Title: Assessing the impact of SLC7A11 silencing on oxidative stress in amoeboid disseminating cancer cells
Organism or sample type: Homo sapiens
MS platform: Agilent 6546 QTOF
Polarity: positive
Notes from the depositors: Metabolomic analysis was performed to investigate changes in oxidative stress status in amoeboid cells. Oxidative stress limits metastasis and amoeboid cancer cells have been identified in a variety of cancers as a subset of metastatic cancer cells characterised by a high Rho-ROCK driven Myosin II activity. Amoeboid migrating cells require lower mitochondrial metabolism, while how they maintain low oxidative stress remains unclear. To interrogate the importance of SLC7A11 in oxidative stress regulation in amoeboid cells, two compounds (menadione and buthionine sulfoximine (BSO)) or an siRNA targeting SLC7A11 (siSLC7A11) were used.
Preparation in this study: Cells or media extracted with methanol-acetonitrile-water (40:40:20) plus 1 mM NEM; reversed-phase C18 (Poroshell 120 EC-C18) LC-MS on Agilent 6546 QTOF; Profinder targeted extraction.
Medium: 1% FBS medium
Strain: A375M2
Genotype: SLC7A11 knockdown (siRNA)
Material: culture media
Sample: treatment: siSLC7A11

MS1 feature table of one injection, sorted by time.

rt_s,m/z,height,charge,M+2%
611,274.105,1.0e4,-,-
611,826.322,9.3e3,-,-
612,267.075,2.3e4,-,-
612,548.878,6.8e3,-,-
612,406.277,5.7e3,-,-
614,382.599,2.1e4,2,-
614,643.104,1.6e4,1,-
614,367.063,1.0e4,-,-
614,390.156,9.5e3,-,-
614,583.289,9.3e3,-,-
614,133.052,5.9e3,-,-
614,608.378,5.8e3,-,-
615,217.062,3.6e4,1,-
615,352.060,3.3e4,1,11
615,527.122,2.5e4,1,15
615,401.572,2.2e4,2,-
615,180.035,1.9e4,-,-
615,220.041,1.8e4,-,-
615,808.153,1.7e4,1,-
615,203.080,1.7e4,-,-
615,763.189,1.6e4,-,-
615,176.069,1.5e4,-,-
615,231.041,1.3e4,-,-
615,575.124,1.3e4,1,-
615,962.130,1.3e4,1,38
615,202.030,1.2e4,-,-
615,116.069,1.1e4,-,-
615,122.026,1.1e4,-,-
615,1000.079,1.1e4,1,35
615,130.049,9.4e3,-,-
615,627.125,8.2e3,1,53
615,508.526,8.0e3,2,-
615,824.118,7.4e3,1,-
615,303.050,6.8e3,-,-
615,489.553,6.8e3,-,-
615,185.069,6.4e3,-,-
615,542.125,6.2e3,-,-
615,646.149,6.2e3,-,-
615,429.093,6.1e3,-,-
615,289.097,6.0e3,-,-
615,162.090,5.9e3,-,-
615,295.072,5.9e3,-,-
615,487.115,5.8e3,-,-
615,1016.052,5.4e3,1,-
615,547.338,5.4e3,-,-
615,830.984,5.4e3,-,-
615,456.076,5.4e3,-,-
615,1006.093,5.4e3,-,-
616,802.138,2.6e4,1,24
616,978.099,2.4e4,1,23
616,593.175,2.1e4,1,-
616,180.100,1.7e4,-,-
616,806.204,9.6e3,1,-
616,372.150,9.0e3,-,-
616,395.211,8.7e3,-,-
616,984.113,8.2e3,1,41
616,142.031,7.7e3,-,-
616,1154.062,7.0e3,1,40
616,940.152,6.8e3,-,-
616,358.074,6.7e3,-,-
616,830.136,6.3e3,-,-
616,1022.058,5.9e3,1,-
616,307.109,5.6e3,-,-
617,183.148,2.0e4,-,-
617,551.234,2.0e4,-,-
617,141.101,1.9e4,-,-
617,110.974,9.9e3,-,-
617,114.054,9.8e3,-,-
617,509.214,9.7e3,-,-
617,425.155,9.4e3,-,-
617,509.003,8.2e3,-,-
617,295.107,7.2e3,-,-
618,112.111,3.4e4,-,-
618,158.116,2.9e4,-,-
618,493.037,1.4e4,-,-
618,325.122,1.0e4,-,-
618,210.108,8.4e3,-,-
619,223.092,7.1e3,-,-
619,1000.101,5.7e3,-,-
620,369.104,8.8e3,-,-
621,503.188,1.6e4,1,-
621,130.085,1.1e4,-,-
621,516.311,8.6e3,-,-
621,713.415,8.0e3,1,-
621,322.173,7.4e3,-,-
621,269.110,6.9e3,-,-
621,148.074,6.4e3,-,-
621,652.406,6.0e3,-,-
622,300.131,3.4e4,1,-
622,340.175,1.4e4,-,-
622,258.880,7.9e3,-,-
622,262.112,6.8e3,-,-
622,117.930,6.7e3,-,-
622,627.314,6.2e3,-,-
622,147.111,5.5e3,-,-
623,328.126,3.5e4,1,-
623,236.898,2.9e4,-,-
623,453.339,1.7e4,1,-
623,534.117,1.5e4,1,-
623,428.825,1.3e4,-,-
623,198.939,1.3e4,1,-
623,158.058,7.8e3,-,-
624,746.180,1.1e4,1,28
624,1032.973,1.0e4,2,-
624,491.294,7.5e3,-,-
625,298.868,1.1e4,-,-
625,412.085,1.1e4,-,-
625,136.930,6.3e3,-,-
626,109.942,7.3e3,-,-
627,490.119,2.6e4,1,-
627,665.181,2.1e4,1,16
627,846.196,1.4e4,1,27
627,361.078,9.9e3,-,-
627,218.887,8.1e3,-,-
627,878.326,7.2e3,2,-
627,878.825,6.1e3,-,-
627,528.196,5.9e3,-,-
628,362.188,2.6e4,2,-
628,701.387,2.5e4,1,-
628,295.112,1.8e4,-,-
628,587.147,1.1e4,-,-
628,881.836,7.4e3,-,-
628,881.336,7.2e3,2,-
628,870.342,6.4e3,2,-
628,412.612,6.3e3,-,-
628,536.140,5.4e3,-,-
629,260.183,1.7e4,-,-
631,237.002,6.9e3,-,-
631,171.111,6.4e3,-,-
632,470.184,2.0e4,-,-
633,242.915,9.9e3,-,-
633,383.029,6.2e3,-,-
633,350.982,6.2e3,-,-
634,382.925,2.2e4,1,-
634,745.413,1.4e4,1,-
634,210.042,1.0e4,-,-
634,534.968,8.7e3,-,-
634,456.823,6.3e3,-,-
634,771.171,5.9e3,-,-
634,305.082,5.9e3,-,-
634,340.878,5.7e3,-,-
635,473.103,3.2e4,1,-
635,366.959,3.2e4,1,-
635,388.941,1.7e4,-,-
635,384.200,1.4e4,-,-
635,467.086,1.3e4,1,-
635,412.858,1.2e4,-,-
635,125.026,1.1e4,-,-
635,479.119,1.1e4,-,-
635,625.146,1.0e4,-,-
635,327.076,9.1e3,-,-
635,294.977,8.8e3,-,-
635,540.985,8.7e3,-,-
635,619.129,8.0e3,-,-
635,233.080,7.6e3,-,-
635,267.154,7.5e3,-,-
635,123.010,6.4e3,-,-
635,215.020,5.6e3,-,-
636,157.016,2.0e4,-,-
636,169.015,1.2e4,-,-
636,434.841,8.9e3,-,-
637,252.863,1.1e4,-,-
637,827.432,9.0e3,-,-
637,141.021,7.0e3,-,-
637,202.922,6.5e3,-,-
638,820.420,1.7e4,1,-
638,272.183,1.1e4,-,-
638,1029.521,1.1e4,1,-
638,776.205,9.7e3,-,-
638,827.828,8.2e3,-,-
638,827.631,8.2e3,-,-
638,686.681,7.7e3,3,-
638,1034.042,6.0e3,2,-
638,1034.293,5.9e3,-,-
638,828.033,5.6e3,-,-
639,816.629,3.7e4,-,-
639,1020.536,3.1e4,-,-
639,815.828,2.9e4,-,-
639,1025.278,2.8e4,2,-
639,1025.530,2.7e4,2,-
639,816.832,2.6e4,-,-
639,1019.531,2.0e4,-,-
639,270.074,1.9e4,-,-
639,820.825,1.9e4,-,-
639,820.624,1.9e4,-,-
639,238.043,1.8e4,-,-
639,232.026,1.7e4,-,-
639,1030.773,1.6e4,2,-
639,817.030,1.6e4,-,-
639,823.819,1.5e4,1,-
639,798.620,1.4e4,-,-
639,799.022,1.4e4,-,-
639,1025.028,1.3e4,-,-
639,821.027,1.1e4,-,-
639,776.407,1.1e4,-,-
639,823.619,1.0e4,-,-
639,824.220,9.8e3,1,-
639,1029.769,9.1e3,-,-
639,407.988,9.0e3,-,-
639,1042.015,9.0e3,-,-
639,998.024,8.9e3,2,-
639,776.008,8.9e3,-,-
639,1034.770,8.6e3,2,-
639,686.851,8.4e3,-,-
639,347.061,8.1e3,-,-
639,1036.761,7.8e3,-,-
639,799.225,7.7e3,-,-
639,1029.274,7.6e3,2,-
639,859.009,7.2e3,-,-
639,821.225,7.1e3,-,-
639,969.999,7.0e3,-,-
639,820.223,7.0e3,-,-
639,1035.022,6.9e3,1,93
639,504.174,6.8e3,-,-
639,1359.713,6.7e3,-,-
639,429.970,6.4e3,-,-
639,969.762,6.3e3,2,-
639,1069.763,6.0e3,-,-
639,824.420,5.9e3,-,-
639,828.217,5.6e3,-,-
640,353.113,2.4e4,-,-
640,824.018,1.4e4,1,-
640,798.821,1.4e4,-,-
640,248.097,1.3e4,-,-
640,1036.273,1.1e4,2,-
640,1036.515,1.0e4,-,-
640,701.487,9.2e3,-,-
640,1021.030,8.6e3,-,-
640,196.056,8.4e3,-,-
640,273.147,8.3e3,-,-
640,970.253,7.5e3,-,-
640,167.054,7.2e3,-,-
640,799.215,6.9e3,-,-
640,827.839,6.7e3,-,-
640,1019.810,6.7e3,-,-
640,798.421,6.4e3,-,-
640,969.752,6.4e3,2,-
640,1041.761,6.2e3,2,-
640,319.097,6.0e3,-,-
640,1030.020,5.9e3,2,-
640,188.037,5.8e3,-,-
641,294.102,2.6e4,-,-
641,260.183,2.3e4,-,-
641,438.202,1.2e4,-,-
641,315.157,1.0e4,-,-
641,406.213,9.4e3,-,-
641,789.438,8.6e3,-,-
641,353.154,7.7e3,-,-
641,188.072,6.3e3,-,-
641,336.133,5.9e3,-,-
641,165.024,5.7e3,-,-
641,823.422,5.6e3,-,-
642,841.638,1.7e4,-,-
642,840.835,1.2e4,-,-
642,841.842,1.1e4,-,-
642,250.113,1.0e4,-,-
642,201.067,9.9e3,-,-
642,184.041,8.9e3,-,-
642,845.434,6.4e3,-,-
642,608.007,6.1e3,-,-
642,848.623,5.6e3,-,-
642,327.130,5.4e3,-,-
643,348.113,3.2e4,-,-
643,841.237,2.8e4,-,-
643,841.440,2.7e4,-,-
643,1051.295,2.5e4,1,72
643,1051.544,2.0e4,1,66
643,841.037,2.0e4,1,53
643,1056.792,1.6e4,1,56
643,158.025,1.3e4,-,-
643,586.028,1.2e4,-,-
643,1056.539,1.1e4,2,-
643,197.988,1.1e4,-,-
643,1050.794,1.1e4,-,-
643,293.145,9.6e3,-,-
643,845.634,8.8e3,1,-
643,212.036,8.4e3,-,-
643,845.832,8.3e3,-,-
643,1057.287,8.2e3,2,-
643,202.051,8.1e3,-,-
643,1057.302,8.1e3,2,-
643,366.076,8.0e3,-,-
643,231.049,7.8e3,-,-
643,408.117,6.5e3,-,-
643,1056.287,6.0e3,-,-
643,336.149,5.9e3,-,-
643,314.168,5.5e3,-,-
644,842.437,3.2e4,-,-
644,842.235,2.8e4,1,-
644,842.636,2.7e4,-,-
644,1051.045,2.2e4,2,-
644,1053.044,2.0e4,2,-
644,842.837,2.0e4,-,-
644,481.171,1.7e4,1,-
644,1051.796,1.5e4,2,-
644,1062.031,1.3e4,2,-
644,1058.036,1.0e4,2,-
644,823.829,9.9e3,-,-
644,1057.784,9.3e3,2,-
644,386.134,8.1e3,-,-
644,847.033,7.7e3,-,-
644,1063.777,7.2e3,-,-
644,850.229,6.6e3,-,-
644,645.187,6.4e3,-,-
644,503.153,6.2e3,-,-
644,1067.523,6.0e3,2,-
644,848.829,5.9e3,-,-
644,1067.783,5.4e3,1,-
645,471.056,3.5e4,1,-
645,1052.795,3.0e4,1,-
645,416.083,2.9e4,1,-
645,835.370,2.1e4,-,-
645,112.111,2.0e4,-,-
645,579.232,1.9e4,-,-
645,557.250,1.3e4,-,-
645,110.974,1.1e4,-,-
645,158.116,1.0e4,-,-
645,573.216,1.0e4,-,-
645,100.020,1.0e4,-,-
645,325.122,9.9e3,-,-
645,425.156,9.0e3,-,-
645,1062.293,8.2e3,2,-
645,509.003,8.1e3,-,-
645,1052.047,8.1e3,-,-
645,1063.531,7.5e3,2,-
645,1063.788,7.1e3,-,-
645,455.079,5.6e3,-,-
645,647.017,5.5e3,-,-
645,515.020,5.4e3,-,-
646,295.094,3.6e4,1,-
646,363.099,2.8e4,1,-
646,229.152,2.4e4,-,-
646,143.080,2.0e4,-,-
646,551.234,1.8e4,-,-
646,296.157,1.6e4,1,-
646,141.101,1.4e4,-,-
646,410.067,1.4e4,-,-
646,183.147,1.2e4,-,-
646,493.036,1.2e4,-,-
646,447.137,9.9e3,-,-
646,114.054,9.0e3,-,-
646,206.050,8.2e3,-,-
646,113.004,8.0e3,-,-
646,341.099,7.9e3,-,-
646,251.100,6.8e3,-,-
646,317.085,6.3e3,-,-
646,165.062,5.9e3,-,-
646,428.227,5.7e3,-,-
646,128.069,5.4e3,-,-
647,383.167,1.3e4,-,-
647,649.146,8.0e3,-,-
647,374.167,7.2e3,-,-
647,141.066,6.3e3,-,-
647,655.164,5.4e3,-,-
648,273.088,3.1e4,-,-
648,399.023,2.2e4,-,-
648,198.951,1.8e4,-,-
648,1084.055,1.7e4,-,-
648,261.019,1.5e4,-,-
648,867.845,1.3e4,-,-
648,1083.805,1.3e4,2,-
648,265.102,1.2e4,-,-
648,119.918,6.6e3,-,-
648,283.149,6.5e3,-,-
648,1090.051,5.6e3,-,-
649,377.042,2.7e4,1,-
649,348.235,2.5e4,-,-
649,393.007,2.4e4,1,-
649,867.444,2.2e4,-,-
649,396.149,2.1e4,1,-
649,274.094,1.8e4,-,-
649,867.244,1.7e4,-,-
649,867.646,1.5e4,-,-
649,568.969,1.1e4,-,-
649,374.034,1.0e4,-,-
649,1084.558,1.0e4,-,-
649,257.093,8.9e3,-,-
649,323.143,7.2e3,-,-
649,867.044,7.0e3,-,-
649,590.948,6.9e3,-,-
649,434.032,6.4e3,-,-
649,1083.553,6.3e3,-,-
649,197.058,6.1e3,-,-
649,1089.295,6.0e3,-,-
650,260.183,2.5e4,-,-
653,1691.899,5.9e3,-,-
654,1626.348,5.7e3,-,-
655,456.174,1.1e4,-,-
655,1676.096,7.3e3,-,-
655,1644.111,5.8e3,-,-
655,1633.969,5.8e3,-,-
656,1653.531,5.4e3,-,-
657,101.070,3.0e4,-,-
657,296.157,1.7e4,-,-
657,701.486,1.4e4,-,-
658,115.085,2.2e4,-,-
658,301.110,1.4e4,-,-
658,113.070,9.8e3,-,-
658,112.111,9.8e3,-,-
658,183.147,9.7e3,-,-
